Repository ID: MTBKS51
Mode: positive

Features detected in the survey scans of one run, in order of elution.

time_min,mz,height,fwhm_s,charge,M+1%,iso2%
15.94,581.579,9.6e1,4,-,-,-
15.94,439.386,9.6e1,10,-,-,-
15.94,527.537,7.6e1,6,-,-,-
15.94,690.686,6.0e1,8,-,-,-
15.94,542.567,5.8e1,6,-,-,-
15.94,583.600,5.5e1,15,-,-,-
15.95,539.524,1.2e2,4,-,-,-
15.95,616.571,1.2e2,3,1,62,-
15.95,493.440,1.0e2,12,-,-,-
15.95,363.273,1.0e2,18,-,-,-
15.95,476.411,8.2e1,15,-,-,-
15.95,431.333,8.0e1,66,-,-,-
15.95,481.449,7.8e1,5,-,-,-
15.95,395.215,7.1e1,5,-,-,-
15.95,413.372,6.5e1,4,-,-,-
15.95,932.652,5.4e1,4,-,-,-
15.95,500.510,4.9e1,4,-,-,-
15.96,539.533,1.4e2,48,-,-,-
15.96,561.505,1.2e2,9,-,-,-
15.96,571.478,1.2e2,11,-,-,-
15.96,545.465,1.2e2,5,-,-,-
15.96,450.394,1.1e2,3,-,-,-
15.96,451.391,1.1e2,5,-,-,-
15.96,593.576,1.1e2,3,-,-,-
15.96,463.389,1.0e2,5,-,-,-
15.96,505.444,1.0e2,28,-,-,-
15.96,668.597,6.6e1,5,-,-,-
15.97,542.435,1.3e2,10,-,-,-
15.97,610.620,1.1e2,14,-,-,-
15.97,624.633,1.1e2,10,-,-,-
15.97,659.517,8.1e1,5,-,-,-
15.97,660.638,7.8e1,4,-,-,-
15.97,341.281,6.9e1,27,-,-,-
15.97,458.365,5.8e1,3,-,-,-
15.97,291.250,5.2e1,4,-,-,-
15.97,486.504,4.6e1,8,-,-,-
15.97,591.557,1.3e2,21,-,-,-
15.97,501.399,9.0e1,9,-,-,-
15.97,670.599,8.7e1,5,-,-,-
15.97,483.464,8.1e1,4,-,-,-
15.97,689.658,4.3e1,4,-,-,-
15.98,565.543,1.5e2,31,-,-,-
15.98,523.497,1.4e2,13,-,-,-
15.98,437.368,1.3e2,7,-,-,-
15.98,487.384,1.2e2,3,-,-,-
15.98,647.628,5.9e1,5,-,-,-
15.98,243.882,5.1e1,9,-,-,-
15.99,563.525,1.5e2,51,-,-,-
15.99,512.507,1.4e2,6,-,-,-
15.99,582.583,1.3e2,4,-,-,-
15.99,656.567,1.2e2,4,-,-,-
15.99,377.295,1.0e2,17,-,-,-
15.99,464.415,8.4e1,4,-,-,-
15.99,407.337,7.7e1,5,-,-,-
15.99,631.587,7.1e1,4,-,-,-
15.99,583.484,6.5e1,4,-,-,-
15.99,514.533,6.5e1,11,-,-,-
15.99,351.272,6.5e1,4,-,-,-
15.99,383.318,5.9e1,5,-,-,-
15.99,291.254,5.9e1,13,-,-,-
16.00,526.434,1.6e2,7,-,-,-
16.00,596.607,1.2e2,21,-,-,-
16.00,544.476,1.1e2,8,-,-,-
16.00,477.402,1.1e2,9,-,-,-
16.00,484.489,1.1e2,22,-,-,-
16.00,491.422,1.0e2,5,-,-,-
16.00,605.580,9.8e1,16,-,-,-
16.00,457.353,9.4e1,4,-,-,-
16.00,746.561,8.0e1,7,-,-,-
16.00,502.421,7.3e1,4,-,-,-
16.00,525.413,6.8e1,5,-,-,-
16.00,611.509,6.7e1,7,-,-,-
16.00,686.662,6.1e1,6,-,-,-
16.00,688.672,5.3e1,9,-,-,-
16.00,554.440,5.3e1,3,-,-,-
16.00,472.478,4.5e1,7,-,-,-
16.01,634.621,1.3e2,34,1,60,-
16.01,559.473,1.2e2,8,-,-,-
16.01,425.374,1.1e2,19,-,-,-
16.01,644.609,9.5e1,11,-,-,-
16.01,486.394,7.7e1,17,-,-,-
16.02,542.443,1.5e2,5,-,-,-
16.02,587.511,1.0e2,7,-,-,-
16.02,513.416,9.5e1,8,-,-,-
16.02,623.622,8.1e1,7,-,-,-
16.02,429.320,7.0e1,4,-,-,-
16.02,684.606,6.9e1,6,-,-,-
16.02,367.309,6.5e1,11,-,-,-
16.02,690.679,5.9e1,7,-,-,-
16.02,661.652,5.0e1,4,-,-,-
16.02,526.424,1.5e2,3,-,-,-
16.02,561.502,1.2e2,3,-,-,-
16.02,659.510,9.5e1,14,-,-,-
16.02,481.441,8.2e1,5,-,-,-
16.02,587.529,7.4e1,5,-,-,-
16.02,644.495,6.0e1,10,-,-,-
16.02,352.303,5.3e1,9,-,-,-
16.02,658.633,4.8e1,3,-,-,-
16.03,547.469,1.5e2,6,-,-,-
16.03,396.335,1.3e2,22,-,-,-
16.03,451.389,1.1e2,5,-,-,-
16.03,629.552,9.4e1,6,-,-,-
16.03,515.418,9.4e1,22,-,-,-
16.03,541.428,8.0e1,15,-,-,-
16.03,540.435,7.8e1,7,-,-,-
16.03,368.316,4.4e1,4,-,-,-
16.04,433.348,1.4e2,73,-,-,-
16.04,379.301,1.2e2,16,-,-,-
16.04,648.632,1.2e2,28,1,57,-
16.04,746.571,8.7e1,13,-,-,-
16.04,569.578,8.1e1,10,-,-,-
16.04,313.242,6.5e1,11,-,-,-
16.04,556.581,5.5e1,7,-,-,-
16.04,395.336,5.3e1,5,-,-,-
16.05,437.376,1.4e2,27,-,-,-
16.05,605.572,1.2e2,7,-,-,-
16.05,436.376,1.2e2,13,-,-,-
16.05,702.539,1.1e2,12,-,-,-
16.05,662.650,9.8e1,4,-,-,-
16.05,228.195,9.0e1,6,-,-,-
16.05,502.431,6.8e1,4,-,-,-
16.05,375.268,6.5e1,12,-,-,-
16.05,149.023,6.2e1,27,-,-,-
16.05,719.556,5.2e1,5,-,-,-
16.05,351.266,5.1e1,2,-,-,-
16.05,702.683,5.1e1,8,-,-,-
16.06,593.583,1.6e2,7,-,-,-
16.06,549.509,1.5e2,11,-,-,-
16.06,632.599,1.4e2,7,-,-,-
16.06,636.637,1.2e2,5,-,-,-
16.06,478.430,1.2e2,18,-,-,-
16.06,479.426,1.0e2,6,-,-,-
16.06,589.550,9.9e1,4,-,-,-
16.06,471.363,8.9e1,35,-,-,-
16.06,663.645,6.6e1,6,-,-,-
16.06,528.549,5.2e1,9,-,-,-
16.07,509.471,1.2e2,9,-,-,-
16.07,487.385,1.2e2,7,-,-,-
16.07,530.446,1.1e2,3,-,-,-
16.07,557.445,1.1e2,4,-,-,-
16.07,377.292,9.8e1,5,-,-,-
16.07,427.392,8.8e1,4,-,-,-
16.07,397.340,8.6e1,7,-,-,-
16.07,408.355,7.9e1,8,-,-,-
16.07,434.358,7.1e1,4,-,-,-
16.07,513.510,6.6e1,3,-,-,-
16.07,655.559,6.5e1,6,-,-,-
16.07,341.287,6.0e1,6,-,-,-
16.07,294.290,6.0e1,3,-,-,-
16.07,387.273,5.4e1,6,-,-,-
16.07,932.650,5.0e1,5,-,-,-
16.08,573.473,1.4e2,9,-,-,-
16.08,452.402,1.2e2,36,-,-,-
16.08,505.439,9.8e1,6,-,-,-
16.08,553.412,8.5e1,6,-,-,-
16.08,389.289,6.3e1,4,-,-,-
16.08,631.488,6.1e1,5,-,-,-
16.08,275.272,5.5e1,5,-,-,-
16.08,790.600,5.4e1,6,-,-,-
16.08,291.256,5.3e1,7,-,-,-
16.08,525.511,1.5e2,27,-,-,-
16.08,582.593,1.4e2,22,-,-,-
16.08,365.287,1.0e2,26,-,-,-
16.08,495.459,9.5e1,6,-,-,-
16.08,380.321,8.8e1,14,-,-,-
16.08,684.616,8.4e1,3,-,-,-
16.08,674.649,7.6e1,23,-,-,-
16.08,415.307,7.5e1,10,-,-,-
16.08,429.316,6.7e1,2,-,-,-
16.08,310.582,5.3e1,3,-,-,-
16.08,716.544,5.2e1,6,-,-,-
16.08,500.522,4.7e1,5,-,-,-
16.09,618.589,1.6e2,22,-,-,-
16.09,421.349,1.5e2,74,-,-,-
16.09,567.560,1.4e2,18,-,-,-
16.09,646.621,1.1e2,53,-,-,-
16.09,581.573,1.1e2,7,-,-,-
16.09,681.447,1.0e2,5,-,-,-
16.09,644.604,9.5e1,5,1,65,-
16.09,446.350,8.6e1,7,-,-,-
16.09,527.537,7.3e1,3,-,-,-
16.09,568.458,6.8e1,8,-,-,-
16.09,658.620,6.4e1,5,-,-,-
16.09,633.619,6.0e1,5,-,-,-
16.09,294.285,5.4e1,3,-,-,-
16.09,659.631,4.7e1,7,-,-,-
16.09,432.345,4.5e1,6,-,-,-
16.10,523.497,1.3e2,4,-,-,-
16.10,535.492,1.2e2,5,-,-,-
16.10,656.568,1.2e2,5,-,-,-
16.10,543.444,1.1e2,7,-,-,-
16.10,650.657,1.0e2,5,1,52,-
16.10,471.370,9.7e1,5,-,-,-
16.10,397.344,8.0e1,9,-,-,-
16.10,675.657,5.4e1,6,-,-,-
16.10,352.304,5.1e1,7,-,-,-
16.10,611.634,4.6e1,5,-,-,-
16.11,602.560,1.5e2,45,-,-,-
16.11,441.364,1.3e2,9,-,-,-
16.11,462.393,8.8e1,5,-,-,-
16.11,516.436,8.3e1,12,-,-,-
16.11,313.236,7.3e1,15,-,-,-
16.11,497.386,6.6e1,4,-,-,-
16.11,399.355,6.4e1,5,-,-,-
16.11,675.513,4.6e1,10,-,-,-
16.12,487.378,1.3e2,7,-,-,-
16.12,589.538,1.0e2,4,-,-,-
16.12,427.386,9.4e1,13,-,-,-
16.12,464.413,9.4e1,7,-,-,-
16.12,616.461,8.9e1,24,-,-,-
16.12,541.550,8.7e1,17,-,-,-
16.12,474.380,7.3e1,6,-,-,-
16.12,514.433,7.1e1,9,-,-,-
16.12,623.634,6.4e1,6,-,-,-
16.12,500.401,6.1e1,3,-,-,-
16.12,630.452,5.4e1,6,-,-,-
16.12,469.454,5.3e1,4,-,-,-
16.12,417.318,4.9e1,12,-,-,-
16.13,612.528,1.2e2,7,-,-,-
16.13,473.370,1.2e2,11,-,-,-
16.13,517.430,1.1e2,9,-,-,-
16.13,746.568,1.0e2,22,-,-,-
16.13,575.523,9.9e1,6,-,-,-
16.13,448.375,9.7e1,7,-,-,-
16.13,609.612,7.4e1,11,-,-,-
16.13,676.666,7.0e1,6,-,-,-
16.13,686.548,7.0e1,2,-,-,-
16.13,678.672,6.7e1,7,-,-,-
16.13,383.324,6.0e1,8,-,-,-
16.13,556.455,1.5e2,18,-,-,-
16.13,622.620,1.5e2,53,-,-,-
16.13,423.355,1.5e2,3,-,-,-
16.13,425.370,1.3e2,13,-,-,-
16.13,443.341,1.2e2,7,-,-,-
16.13,479.421,1.1e2,5,-,-,-
16.13,477.407,1.1e2,8,-,-,-
16.13,439.390,9.6e1,15,-,-,-
16.13,457.348,9.5e1,5,-,-,-
16.13,617.581,9.4e1,6,-,-,-
16.13,688.667,6.9e1,11,-,-,-
16.13,375.273,6.4e1,5,-,-,-
16.13,378.306,6.1e1,7,-,-,-
16.13,669.598,5.7e1,7,-,-,-
16.13,398.361,5.2e1,10,-,-,-
16.14,585.490,1.0e2,7,-,-,-
16.14,676.654,9.0e1,9,-,-,-
16.14,516.443,8.8e1,12,-,-,-
16.14,380.326,8.8e1,5,-,-,-
16.14,471.358,8.2e1,8,-,-,-
16.14,102.091,5.2e1,10,-,-,-
16.14,322.291,4.4e1,26,-,-,-
16.15,628.550,1.4e2,20,-,-,-
16.15,475.396,1.2e2,10,-,-,-
16.15,498.502,1.1e2,10,-,-,-
16.15,544.476,1.0e2,4,-,-,-
16.15,660.639,9.4e1,15,1,46,-
16.15,450.397,9.4e1,3,-,-,-
16.15,446.347,7.7e1,5,-,-,-
16.15,617.477,6.9e1,7,-,-,-
16.15,672.532,6.5e1,6,-,-,-
16.15,371.288,6.2e1,12,-,-,-
16.15,458.353,5.4e1,7,-,-,-
16.15,186.983,4.6e1,16,-,-,-
16.16,579.563,1.4e2,6,-,-,-
16.16,542.433,1.4e2,4,-,-,-
16.16,523.491,1.3e2,6,-,-,-
16.16,593.568,1.2e2,6,-,-,-
16.16,555.450,8.5e1,4,-,-,-
16.16,488.404,8.1e1,4,-,-,-
16.16,489.327,6.8e1,7,-,-,-
16.16,672.639,6.5e1,25,1,58,-
16.16,619.450,6.5e1,5,-,-,-
16.16,527.534,5.5e1,11,-,-,-
16.16,556.575,5.3e1,4,-,-,-
16.16,291.249,5.2e1,4,-,-,-
16.17,636.634,1.3e2,15,-,-,-
16.17,610.622,1.1e2,12,-,-,-
16.17,422.363,1.0e2,33,-,-,-
16.17,607.590,9.9e1,8,-,-,-
16.17,511.399,7.2e1,4,-,-,-
16.17,472.371,6.5e1,21,-,-,-
16.17,584.615,4.9e1,8,-,-,-
16.17,351.263,4.7e1,6,-,-,-
16.18,498.399,1.5e2,27,-,-,-
16.18,642.583,1.1e2,2,-,-,-
16.18,471.364,9.7e1,9,-,-,-
16.18,624.641,8.9e1,6,-,-,-
16.18,623.618,7.1e1,8,-,-,-
16.18,456.447,6.8e1,17,-,-,-
16.18,368.302,5.6e1,5,-,-,-
16.18,583.585,5.5e1,6,-,-,-
16.18,417.322,5.3e1,6,-,-,-
16.19,424.366,1.5e2,54,-,-,-
16.19,579.557,1.4e2,25,-,-,-
16.19,478.425,1.1e2,12,-,-,-
16.19,596.602,1.1e2,8,-,-,-
16.19,630.588,1.0e2,16,-,-,-
16.19,587.517,1.0e2,3,-,-,-
16.19,650.654,1.0e2,12,-,-,-
16.19,598.526,1.0e2,11,-,-,-
16.19,541.442,8.0e1,9,-,-,-
16.19,434.359,7.3e1,8,-,-,-
16.19,523.403,6.8e1,5,-,-,-
16.19,561.421,6.1e1,8,-,-,-
16.19,499.500,4.4e1,7,-,-,-
16.19,584.486,1.1e2,9,-,-,-
16.19,453.405,1.0e2,9,-,-,-
16.19,561.511,9.7e1,11,-,-,-
16.19,595.593,9.0e1,24,-,-,-
16.19,415.300,7.6e1,21,-,-,-
16.19,355.294,7.6e1,5,-,-,-
16.19,431.327,7.2e1,4,-,-,-
16.19,402.294,5.3e1,15,-,-,-
16.19,582.468,4.7e1,6,-,-,-
16.19,243.885,4.5e1,10,-,-,-
16.20,396.336,1.4e2,11,-,-,-
16.20,605.570,1.2e2,6,-,-,-
16.20,599.508,1.1e2,10,-,-,-
16.20,493.444,1.0e2,12,-,-,-
16.20,489.410,9.3e1,11,-,-,-
16.20,353.288,8.7e1,21,-,-,-
16.20,429.321,8.7e1,14,-,-,-
16.20,517.448,7.4e1,4,-,-,-
16.20,664.675,7.0e1,5,-,-,-
16.20,703.539,6.8e1,5,-,-,-
16.20,251.189,6.6e1,6,-,-,-
16.20,403.298,6.4e1,14,-,-,-
16.20,716.558,6.1e1,5,-,-,-
16.20,405.321,6.0e1,6,-,-,-
16.20,392.312,5.8e1,4,-,-,-
16.20,696.631,5.8e1,5,-,-,-
16.20,349.284,5.6e1,4,-,-,-
16.21,615.514,1.3e2,5,-,-,-
16.21,377.292,1.2e2,11,-,-,-
16.21,603.555,1.1e2,35,-,-,-
16.21,338.338,1.0e2,7,-,-,-
16.21,481.440,1.0e2,8,-,-,-
16.21,448.378,1.0e2,16,-,-,-
16.21,613.523,1.0e2,4,-,-,-
16.21,389.285,7.9e1,35,-,-,-
16.21,660.472,5.3e1,4,-,-,-
16.21,514.527,5.2e1,7,-,-,-
16.21,500.516,5.1e1,6,-,-,-
16.21,688.510,4.5e1,6,-,-,-
16.22,535.485,1.4e2,6,-,-,-
16.22,512.416,1.4e2,6,-,-,-
16.22,506.465,1.2e2,4,-,-,-
16.22,544.464,1.1e2,5,-,-,-
16.22,504.440,1.1e2,30,-,-,-
16.22,457.353,1.0e2,30,-,-,-
16.22,644.606,9.1e1,6,-,-,-
16.22,311.311,8.4e1,6,-,-,-
16.22,486.389,7.0e1,6,-,-,-
16.22,647.612,7.0e1,5,-,-,-
16.22,682.602,5.5e1,4,-,-,-
16.22,420.348,5.4e1,4,-,-,-
16.22,251.194,5.1e1,4,-,-,-
16.23,622.626,1.2e2,5,-,-,-
16.23,504.443,1.1e2,3,-,-,-
16.23,513.416,1.0e2,8,-,-,-
16.23,509.476,9.9e1,5,-,-,-
16.23,464.403,9.9e1,5,-,-,-
16.23,380.322,9.6e1,6,-,-,-
16.23,273.162,7.5e1,5,-,-,-
16.23,412.380,7.2e1,3,-,-,-
16.23,444.342,6.0e1,8,-,-,-
16.23,387.275,5.9e1,6,-,-,-
16.23,596.498,5.7e1,3,-,-,-
16.23,542.565,5.5e1,7,-,-,-
16.23,291.254,5.3e1,4,-,-,-
16.23,378.301,5.2e1,5,-,-,-
16.23,382.331,4.9e1,4,-,-,-
16.23,637.504,4.8e1,7,-,-,-
16.23,500.506,4.5e1,7,-,-,-
16.24,602.563,1.4e2,6,-,-,-
16.24,545.451,1.2e2,4,-,-,-
16.24,648.637,1.2e2,15,1,52,-
16.24,533.371,6.5e1,3,-,-,-
16.24,610.509,6.0e1,4,-,-,-
16.24,661.503,5.9e1,8,-,-,-
16.24,618.592,1.5e2,8,-,-,-
16.24,577.541,1.4e2,7,-,-,-
16.24,507.456,1.2e2,28,-,-,-
16.24,543.435,1.2e2,6,-,-,-
16.24,557.448,1.2e2,4,-,-,-
16.24,502.419,9.2e1,12,-,-,-
16.24,643.541,7.8e1,5,-,-,-
16.24,703.552,7.1e1,12,-,-,-
16.24,413.378,5.8e1,6,-,-,-
16.24,697.569,4.9e1,4,-,-,-
16.24,711.605,4.6e1,5,-,-,-
16.25,588.547,1.4e2,8,-,-,-
16.25,443.336,1.2e2,45,-,-,-
16.25,464.411,1.2e2,7,-,-,-
16.25,499.398,1.1e2,33,-,-,-
16.25,518.454,1.1e2,9,-,-,-
16.25,517.435,9.9e1,7,-,-,-
16.25,434.362,8.1e1,8,-,-,-
16.25,625.523,8.1e1,4,-,-,-
16.25,621.609,8.0e1,9,-,-,-
